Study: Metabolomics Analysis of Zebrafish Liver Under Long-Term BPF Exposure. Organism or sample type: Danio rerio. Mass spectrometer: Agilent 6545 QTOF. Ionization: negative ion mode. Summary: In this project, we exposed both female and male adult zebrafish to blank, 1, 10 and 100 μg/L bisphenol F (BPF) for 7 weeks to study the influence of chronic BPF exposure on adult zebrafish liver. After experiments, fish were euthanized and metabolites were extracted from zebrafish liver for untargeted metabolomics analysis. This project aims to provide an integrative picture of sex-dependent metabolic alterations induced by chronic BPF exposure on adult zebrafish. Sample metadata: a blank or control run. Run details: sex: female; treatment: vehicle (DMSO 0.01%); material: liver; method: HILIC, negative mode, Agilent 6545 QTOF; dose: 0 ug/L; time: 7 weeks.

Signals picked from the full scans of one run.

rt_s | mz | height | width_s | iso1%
267 | 89.0 | 3.6e2 | 27 | -
268 | 325.0 | 4.1e2 | 19 | -
269 | 103.0 | 2.8e2 | 5 | -
270 | 336.9 | 3.0e2 | 13 | -
272 | 256.1 | 4.0e2 | 23 | -
272 | 141.0 | 3.7e2 | 23 | -
272 | 343.1 | 3.3e2 | 5 | -
274 | 107.0 | 2.8e2 | 13 | -
275 | 336.1 | 3.3e2 | 19 | -
278 | 157.1 | 3.7e2 | 20 | -
279 | 105.9 | 3.3e2 | 6 | -
281 | 232.9 | 4.5e2 | 5 | -
281 | 89.0 | 4.3e2 | 22 | -
281 | 256.2 | 3.3e2 | 11 | -
281 | 174.9 | 3.3e2 | 7 | -
282 | 174.0 | 3.1e2 | 6 | -
283 | 157.1 | 3.7e2 | 13 | -
285 | 169.8 | 4.3e2 | 8 | -
286 | 306.7 | 4.3e2 | 6 | -
286 | 302.7 | 3.7e2 | 6 | -
288 | 101.0 | 3.3e2 | 26 | -
291 | 158.0 | 4.0e2 | 9 | -
291 | 169.1 | 3.4e2 | 16 | -
292 | 366.1 | 4.5e2 | 7 | -
293 | 310.9 | 3.5e2 | 4 | -
294 | 258.9 | 3.2e2 | 20 | -
295 | 157.1 | 4.2e2 | 13 | -
295 | 143.1 | 3.8e2 | 19 | -
296 | 601.3 | 3.5e2 | 6 | -
296 | 187.0 | 3.5e2 | 8 | -
297 | 229.1 | 3.1e2 | 6 | -
299 | 101.1 | 3.3e2 | 16 | -
300 | 105.0 | 3.9e2 | 6 | -
303 | 201.8 | 4.1e2 | 5 | -
303 | 165.0 | 3.8e2 | 11 | -
303 | 248.1 | 2.8e2 | 7 | -
305 | 292.1 | 3.5e2 | 6 | -
306 | 312.0 | 4.0e2 | 10 | -
308 | 272.9 | 4.0e2 | 15 | -
311 | 256.2 | 3.7e2 | 16 | -
312 | 167.0 | 4.3e2 | 9 | -
312 | 258.9 | 3.4e2 | 17 | -
312 | 327.1 | 3.0e2 | 5 | -
313 | 335.0 | 3.5e2 | 4 | -
313 | 189.0 | 2.8e2 | 8 | -
314 | 236.1 | 4.5e2 | 6 | -
314 | 239.0 | 4.2e2 | 5 | -
315 | 391.0 | 3.6e2 | 11 | -
315 | 345.0 | 3.0e2 | 6 | -
318 | 292.9 | 4.0e2 | 24 | -
319 | 85.0 | 3.5e2 | 17 | -
319 | 161.0 | 3.0e2 | 6 | -
320 | 88.0 | 3.8e2 | 6 | -
320 | 140.1 | 3.8e2 | 37 | -
320 | 101.0 | 2.7e2 | 10 | -
324 | 229.1 | 3.9e2 | 38 | -
326 | 365.0 | 2.5e2 | 4 | -
327 | 339.0 | 3.7e2 | 8 | -
327 | 85.0 | 3.2e2 | 6 | -
328 | 237.1 | 3.7e2 | 34 | -
331 | 85.0 | 3.8e2 | 5 | -
331 | 145.0 | 3.5e2 | 28 | -
333 | 168.1 | 4.0e2 | 8 | -
333 | 190.0 | 3.3e2 | 16 | -
334 | 140.1 | 4.0e2 | 32 | -
334 | 216.1 | 3.3e2 | 9 | -
335 | 256.2 | 3.1e2 | 22 | -
336 | 123.9 | 2.9e2 | 19 | -
337 | 214.1 | 3.1e2 | 6 | -
338 | 180.1 | 4.4e2 | 6 | -
338 | 366.1 | 4.3e2 | 12 | -
341 | 402.0 | 4.1e2 | 13 | -
342 | 97.0 | 3.7e2 | 5 | -
343 | 429.1 | 3.6e2 | 5 | -
344 | 188.0 | 3.7e2 | 8 | -
344 | 560.9 | 3.6e2 | 46 | -
347 | 377.1 | 4.1e2 | 11 | -
348 | 87.0 | 3.9e2 | 45 | -
352 | 95.0 | 3.2e2 | 6 | -
352 | 173.0 | 3.1e2 | 19 | -
353 | 455.1 | 3.6e2 | 6 | -
353 | 376.1 | 3.3e2 | 4 | -
353 | 541.1 | 2.9e2 | 5 | -
354 | 463.1 | 3.6e2 | 6 | -
354 | 349.2 | 3.1e2 | 6 | -
356 | 209.1 | 3.5e2 | 6 | -
356 | 439.0 | 3.2e2 | 7 | -
358 | 192.0 | 3.1e2 | 7 | -
361 | 157.1 | 3.4e2 | 46 | -
365 | 274.2 | 3.1e2 | 4 | -
367 | 253.0 | 4.1e2 | 4 | -
370 | 143.1 | 3.4e2 | 10 | -
370 | 256.1 | 3.4e2 | 7 | -
378 | 85.0 | 2.7e2 | 8 | -
379 | 81.0 | 3.7e2 | 27 | -
379 | 560.9 | 2.7e2 | 21 | -
381 | 101.0 | 2.6e2 | 8 | -
387 | 121.0 | 3.0e2 | 25 | -
390 | 187.0 | 3.3e2 | 5 | -
390 | 143.1 | 3.0e2 | 8 | -
